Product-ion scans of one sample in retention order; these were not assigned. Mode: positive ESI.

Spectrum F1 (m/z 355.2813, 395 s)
                   mz    relative abundance
              355.280                   100
              331.316                    11
              353.166                    10
              288.931                    10
              230.149                    10
              126.946                     8
              177.016                     7
              103.074                     7
              184.074                     7
              238.129                     7
              245.222                     6
               81.070                     6
              275.240                     6
              239.031                     6
              353.235                     5
              324.341                     5
              337.175                     5
               90.978                     4
              353.210                     4
               77.003                     4
              227.120                     4
              254.212                     4
              297.183                     4
              336.182                     4

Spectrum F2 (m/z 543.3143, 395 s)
                   mz    relative abundance
              543.319                   100
               91.039                    13
              253.135                    13
              195.149                    11
              496.051                    11
              195.122                     9
              499.325                     9
              365.144                     8
              145.050                     8
              313.263                     8
              132.099                     8
              472.913                     8
              399.211                     7
              541.254                     7
              497.309                     7
              162.113                     7
              498.318                     7
               99.029                     7
              337.102                     6
              475.328                     6
              541.416                     6
              302.855                     6
              338.116                     6
              374.955                     6
              443.254                     6
              167.014                     6
              251.045                     6
              345.247                     6

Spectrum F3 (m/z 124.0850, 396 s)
                   mz    relative abundance
              124.087                   100
               83.060                     3
               83.048                     3
               84.058                     2
              115.961                     2

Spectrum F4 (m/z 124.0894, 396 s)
                   mz    relative abundance
              124.086                   100
              107.057                     4
               83.061                     4
              108.058                     4
               83.974                     2
               84.958                     2

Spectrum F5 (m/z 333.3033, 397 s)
                   mz    relative abundance
              149.061                   100
              150.062                    22
              105.033                    19
              133.083                    10
              151.096                     7
              285.251                     6
              232.124                     6
              190.066                     6
              115.075                     6
              152.100                     6
              331.335                     5
              297.166                     5
              107.085                     5
               89.060                     5
              168.893                     4
              272.879                     4
              114.064                     4
              301.103                     4

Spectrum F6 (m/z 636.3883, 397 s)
                   mz    relative abundance
              337.103                   100
              633.349                    15
              338.112                    14
              634.357                    10
              320.240                     5
              494.493                     4
              530.349                     4
              461.240                     4
              179.168                     4
              494.066                     4
              518.337                     4
              552.145                     4
               79.054                     3
              161.132                     3
              496.599                     3
              596.572                     3
              122.026                     3
              337.031                     3
              299.144                     3
              356.898                     3
              232.899                     3
              326.216                     3
              457.354                     3
              617.412                     3
              484.991                     3
              496.475                     3
              563.026                     3
              222.112                     2

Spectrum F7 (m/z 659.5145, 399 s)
                   mz    relative abundance
               89.058                   100
              459.290                    57
              203.130                    38
              337.096                    35
              516.283                    29
              155.075                    28
              302.957                    28
              200.950                    25
              642.613                    25
              364.324                    24
              406.204                    24
              462.113                    24
               87.044                    23
              461.209                    23
              285.118                    22
              366.994                    22
              460.309                    22
              203.054                    21
              415.115                    21
              657.203                    21
               93.066                    20
              469.185                    20
              605.271                    20
              337.211                    19
              371.080                    19
              415.244                    19
              506.401                    19
              559.013                    19

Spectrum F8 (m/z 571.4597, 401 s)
                   mz    relative abundance
              371.228                   100
               89.061                    37
              372.228                    34
              553.430                    30
              134.087                    29
              133.089                    25
              569.283                    18
              164.006                    18
              177.112                    16
              153.132                    13
              232.029                    13
              549.051                    13
              125.094                    13
              412.137                    12
              513.106                    12
              412.871                    11
              175.125                    11
              120.983                    10
              165.090                    10
              271.147                    10
              313.284                    10
              314.283                    10
              204.089                     9
              569.330                     9
              257.101                     9
              130.086                     9
              236.132                     9
              274.974                     9

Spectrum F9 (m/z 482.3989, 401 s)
                   mz    relative abundance
              283.176                   100
              337.096                    54
              133.089                    27
              339.278                    23
              184.069                    22
              465.386                    21
              465.364                    18
              311.251                    16
              480.260                    16
              284.187                    15
              313.272                    14
              338.099                    14
               96.921                    13
              104.105                    13
              355.184                    13
              482.395                    12
              480.301                    12
              466.371                    12
               83.086                    11
              189.136                    11
              430.321                    11
              427.326                    10
              198.029                    10
              465.112                    10
              160.141                     9
              167.018                     9
              163.109                     9
              195.127                     9

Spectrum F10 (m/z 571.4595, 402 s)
                   mz    relative abundance
              371.227                   100
              571.458                    27
              133.085                    23
              365.148                    20
              411.276                    12
              314.265                    12
              555.295                    11
              370.812                    11
              534.419                    10
              127.042                     9
              167.991                     9
              196.130                     9
              441.258                     9
              468.244                     9
              561.837                     9
              239.136                     9
              337.121                     9
              430.923                     9
              525.157                     9
              363.322                     8
              504.335                     8
              524.325                     8
              536.297                     8
              569.346                     8
              133.066                     8
              503.419                     8
              311.240                     8
              313.249                     8

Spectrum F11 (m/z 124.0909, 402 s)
                   mz    relative abundance
              124.087                   100
               83.065                     4
               99.947                     2

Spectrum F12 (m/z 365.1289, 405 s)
                   mz    relative abundance
              208.101                   100
              267.284                    78
              310.187                    78
              191.176                    76
              174.955                    68
              342.932                    68
              348.334                    61
              183.065                    56
              227.990                    56
              325.141                    56
              363.309                    54
              149.021                    51
              320.137                    49
              336.889                    49
               95.049                    46
              123.119                    44
              259.158                    44
              261.149                    41
              189.069                    39
              272.133                    39
              299.259                    39

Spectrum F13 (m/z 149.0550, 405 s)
                   mz    relative abundance
              105.039                   100
               80.946                    28

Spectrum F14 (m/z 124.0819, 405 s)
                   mz    relative abundance
               83.059                   100
               84.042                    75
              115.964                    70

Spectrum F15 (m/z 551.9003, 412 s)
                   mz    relative abundance
              117.092                   100
              133.088                    77
              231.163                    77
              548.987                    77
              118.093                    73
              290.962                    68
              101.079                    66
              192.084                    66
              133.065                    64
              167.186                    64
              517.301                    64
              121.083                    61
              233.178                    61
              322.083                    61
              515.264                    61
              509.413                    59
              168.126                    57
              481.261                    57
              535.359                    57
              213.169                    55
              216.055                    55
              239.073                    55
              544.528                    55
              187.110                    52
              286.154                    52
              301.130                    52
              303.215                    52
              337.105                    52

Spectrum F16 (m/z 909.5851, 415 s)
                   mz    relative abundance
              909.584                   100
              145.091                    19
              905.636                    19
              337.110                    13
               87.040                    12
              621.769                    10
              299.156                    10
              842.497                    10
              906.634                     9
              285.123                     9
              863.586                     9
              193.061                     8
              815.806                     8
              864.580                     8
              848.606                     8
              602.806                     8
              795.642                     8
              882.813                     8
              498.915                     7
              317.069                     7
              349.234                     7
              867.053                     7
              492.891                     6
              670.250                     6
              670.424                     6
              153.037                     6
              168.073                     6
              487.322                     6

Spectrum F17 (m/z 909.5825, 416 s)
                   mz    relative abundance
              909.586                   100
              906.637                    11
              864.577                     8
              145.088                     7
              863.581                     7
              905.617                     7
              168.045                     6
              299.057                     6
              280.847                     6
              200.947                     6
              392.727                     6
              105.071                     5
              216.927                     5
              248.000                     5
              650.449                     5
              770.863                     5
              772.901                     5
              140.075                     5
              326.900                     5
              629.359                     5
               88.049                     4
              127.022                     4
              272.242                     4
              318.939                     4
              388.913                     4
              415.210                     4
              549.775                     4
              652.820                     4

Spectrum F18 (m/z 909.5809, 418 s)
                   mz    relative abundance
              909.580                   100
              905.637                    19
              863.578                    14
              906.636                     9
              317.072                     9
              763.391                     9
              864.583                     9
              375.010                     8
              710.438                     8
              907.635                     8
              242.903                     8
              499.933                     8
              276.144                     8
              643.360                     8
              471.357                     7
              648.649                     7
              811.111                     7
              904.621                     7
              698.081                     7
              217.020                     6
              240.182                     6
              619.824                     6
              741.356                     6
              783.530                     6
              137.005                     6
              285.133                     6
              584.280                     6
              907.526                     6

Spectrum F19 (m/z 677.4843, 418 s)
                   mz    relative abundance
              677.484                   100
              365.140                    37
              538.523                    32
              337.107                    26
              539.528                    20
              317.058                    17
              539.493                    14
              537.491                    14
              338.113                    13
              185.075                    12
              537.552                    12
              675.454                    11
              376.113                     9
               98.976                     8
              536.516                     8
              636.441                     8
              252.271                     8
               83.083                     8
              128.951                     8
              134.093                     8
              138.050                     8
              366.136                     8
              133.086                     7
              313.267                     7
              661.538                     7
              328.209                     7
              367.217                     7
              407.817                     7

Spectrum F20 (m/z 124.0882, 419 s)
                   mz    relative abundance
              124.088                   100
               96.084                     2

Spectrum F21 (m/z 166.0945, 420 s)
                   mz    relative abundance
              166.098                   100
              124.089                    94
              107.061                    10
              149.073                     9
               84.044                     6
              106.065                     6
              125.064                     6
              126.069                     6
               82.942                     5
              127.058                     5
              125.080                     5

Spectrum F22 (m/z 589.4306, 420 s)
                   mz    relative abundance
              589.431                   100
              343.164                    22
              301.158                    20
              303.176                    14
              359.117                    11
              173.099                    10
              299.145                    10
              393.237                    10
              124.079                     9
              198.985                     9
              460.724                     8
              157.067                     8
              327.279                     8
              138.092                     8
              181.101                     8
              227.111                     8
              467.232                     8
              200.953                     7
              265.146                     7
              307.227                     7
              263.159                     6
              465.242                     6
              495.302                     6
              168.040                     6
              180.102                     6
              239.122                     6
              265.912                     6
              358.149                     6

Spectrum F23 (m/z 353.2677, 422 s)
                   mz    relative abundance
              353.265                   100
              351.187                    14
              351.122                    12
               75.028                    11
              338.345                    11
              163.070                     9
              163.150                     8
              310.311                     8
               99.040                     7
              148.074                     7
              230.153                     7
               90.054                     7
              139.130                     7
              338.280                     7
              289.256                     7
              331.105                     7
              331.306                     7
              291.148                     6
              223.002                     6
              331.207                     6
              351.229                     5
              231.116                     5

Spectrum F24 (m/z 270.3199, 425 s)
                   mz    relative abundance
              270.317                   100
              230.140                     7
               85.104                     7
              253.221                     5
              231.153                     4
              131.051                     4
              153.977                     4
              174.105                     4
              217.114                     3
               83.083                     3
              234.226                     3
              148.084                     2

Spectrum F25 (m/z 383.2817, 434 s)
                   mz    relative abundance
              383.278                   100
               84.080                    13
               88.049                     9
              381.149                     9
              213.082                     8
              193.163                     7
              158.969                     7
              370.664                     7
              186.165                     6
              199.148                     6
              169.044                     6
              303.268                     6
              336.865                     6
              344.128                     6
               75.025                     6
              315.096                     5
              336.065                     5
              125.096                     5
              140.068                     5
              240.844                     5
              139.038                     4
              230.906                     4
              237.034                     4
              341.201                     4
              169.093                     4
              325.209                     4
              381.218                     4
              381.337                     4

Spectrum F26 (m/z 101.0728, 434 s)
                   mz    relative abundance
              101.071                   100
               83.087                    15
               98.009                    12
               89.005                     8

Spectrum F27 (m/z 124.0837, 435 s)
                   mz    relative abundance
               84.044                   100
               83.061                    66
              122.086                    56
              108.058                    54

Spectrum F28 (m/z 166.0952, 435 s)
                   mz    relative abundance
              166.099                   100
              124.087                    65
              125.086                    10
              125.074                     9
              139.081                     8
              148.091                     7
              150.073                     7
               95.083                     6
              123.089                     6
              122.079                     5
               84.045                     4
              102.969                     4
              136.967                     4

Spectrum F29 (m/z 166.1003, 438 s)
                   mz    relative abundance
              124.088                   100
              166.101                    66
              125.082                    13
               93.046                     7
              147.092                     5
               84.959                     4
               81.043                     3
              149.071                     3

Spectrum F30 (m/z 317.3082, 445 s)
                   mz    relative abundance
              149.062                   100
              150.062                    15
              304.141                    10
               75.047                     9
              211.103                     9
              272.101                     9
              171.124                     8
              263.150                     8
              271.123                     7
              135.116                     7
              237.880                     7
              179.977                     6
              208.993                     6
              105.032                     5
              191.021                     5
              203.107                     5
              289.909                     5
               80.946                     5
              231.090                     5

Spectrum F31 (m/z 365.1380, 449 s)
                   mz    relative abundance
              365.141                   100
              363.301                    11
              337.094                     4
              227.956                     4
              119.071                     4
              243.096                     3
              363.375                     3
               95.049                     3
              363.204                     3
              157.091                     3
              125.109                     3
              219.090                     3
              333.248                     3
              226.958                     2

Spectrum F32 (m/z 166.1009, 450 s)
                   mz    relative abundance
              124.088                   100
              166.100                    87
              125.086                    12
              150.068                    11
              126.070                     8
              149.101                     6
               82.026                     5

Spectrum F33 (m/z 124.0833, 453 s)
                   mz    relative abundance
               97.078                   100
              115.965                    88
              116.966                    53

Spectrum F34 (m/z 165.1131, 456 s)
                   mz    relative abundance
              124.089                   100
              165.112                    47
              125.096                    22
               84.045                    13
              149.070                    10
              123.079                     7
              148.072                     7
              107.058                     6

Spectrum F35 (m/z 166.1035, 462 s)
                   mz    relative abundance
              166.100                   100
              124.089                    66
              125.091                    10
              125.063                     7
               84.962                     4
               81.044                     3
              109.078                     3
               98.916                     3
              107.009                     3
              120.078                     3

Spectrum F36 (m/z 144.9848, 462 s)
                   mz    relative abundance
              121.967                   100
               85.042                    23
              144.985                    21
              123.967                    21
              131.964                    14
               87.018                     8
              127.040                     8
              103.053                     6
              104.042                     4

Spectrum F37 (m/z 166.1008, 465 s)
                   mz    relative abundance
              166.100                   100
              124.087                    82
              148.090                     9
              125.074                     6
              142.042                     5
              149.134                     3

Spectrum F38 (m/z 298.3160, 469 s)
                   mz    relative abundance
              298.318                   100
              279.264                    11
              252.894                    11
              202.094                    10
              283.179                     8
              107.084                     7
              189.087                     7
              256.238                     7
              281.249                     7
              241.143                     6
              179.177                     6
              222.906                     5

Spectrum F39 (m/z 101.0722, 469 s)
                   mz    relative abundance
              101.072                   100
               92.949                     5

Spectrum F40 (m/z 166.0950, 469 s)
                   mz    relative abundance
              124.089                   100
              125.088                    14
              148.092                    11
              107.061                     8
              110.956                     6
               83.062                     5
               84.034                     5
              109.002                     4
              112.066                     4
              149.073                     4
              123.055                     4
              137.086                     3
              125.923                     3

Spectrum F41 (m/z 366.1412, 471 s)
                   mz    relative abundance
              366.146                   100
              169.053                    14
              175.150                    12
              159.120                    11
               90.977                    11
              233.028                    10
              309.192                    10
              339.213                    10
              217.127                     8
              171.998                     7
              286.111                     7
              168.037                     7
              186.080                     7
              307.092                     7
              336.333                     6

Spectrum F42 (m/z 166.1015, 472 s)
                   mz    relative abundance
              166.101                   100
              124.088                    83
              148.087                    12
              123.081                     9
               84.047                     6
              138.111                     6
              125.095                     4
              107.064                     4
              125.058                     4
              150.062                     4

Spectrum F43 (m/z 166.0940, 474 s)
                   mz    relative abundance
              124.089                   100
              125.075                    14
              107.062                    12
              151.013                     7
              108.091                     6
               80.948                     5
               84.045                     5
               86.031                     4
              143.998                     4

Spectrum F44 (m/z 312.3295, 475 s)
                   mz    relative abundance
              312.331                   100
              270.282                    14
              149.062                     8
              288.301                     6
              190.132                     6
              195.096                     6
              271.197                     5
              109.105                     5
              184.893                     5
              242.846                     5
               97.067                     4
              237.111                     4
              310.158                     4
              203.094                     3
              252.876                     3
               88.079                     3
              167.120                     3
              310.307                     3
              138.038                     3
              273.141                     3
              278.106                     3
              252.136                     3
              267.149                     3
              275.206                     3

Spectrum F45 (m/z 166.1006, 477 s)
                   mz    relative abundance
              124.089                   100
              166.101                    90
              125.074                    11
              125.084                    11
              148.092                     7
              149.058                     7
              109.078                     4

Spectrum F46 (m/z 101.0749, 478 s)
                   mz    relative abundance
              101.073                   100
               83.086                    10

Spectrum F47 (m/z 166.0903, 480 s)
                   mz    relative abundance
              124.089                   100
              125.073                    12
              125.091                     8
              148.087                     5
              107.062                     4
               80.948                     4
               84.047                     4
              151.013                     3
              150.984                     3
               85.040                     3
              121.105                     3
               83.062                     2
              150.065                     2

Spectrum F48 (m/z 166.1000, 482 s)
                   mz    relative abundance
              166.100                   100
              124.088                    99
              107.057                     9
              125.069                     7
               81.042                     6
              148.082                     5
               84.043                     4
              122.069                     4
              108.082                     4
              152.092                     4
              136.088                     3
              110.047                     3
               83.060                     3
              147.055                     3
              150.104                     3

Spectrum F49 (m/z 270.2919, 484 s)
                   mz    relative abundance
              230.142                   100
              155.093                    81
              144.935                    78
              197.192                    70
              147.117                    68
              252.117                    68
              181.105                    65
              251.210                    65
              188.147                    59
               84.083                    57
              201.081                    49
              152.006                    43

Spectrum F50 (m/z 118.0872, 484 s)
                   mz    relative abundance
              118.086                   100
               94.945                     4

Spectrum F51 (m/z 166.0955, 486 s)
                   mz    relative abundance
              124.089                   100
               84.043                    15
              125.074                    15
              125.048                    10
              116.969                     7
              123.095                     7
              139.089                     6
              148.059                     6
              148.089                     5
              120.083                     3
              107.088                     3

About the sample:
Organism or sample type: Homo sapiens
Mass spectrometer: impact
Preparation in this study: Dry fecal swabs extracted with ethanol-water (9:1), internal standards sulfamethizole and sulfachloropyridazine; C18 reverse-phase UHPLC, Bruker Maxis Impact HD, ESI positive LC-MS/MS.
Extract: ethanol-water (9:1)
Method: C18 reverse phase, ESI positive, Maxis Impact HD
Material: feces
Time: day 6
Clinical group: healthy
Dataset: Malawi Legume Study
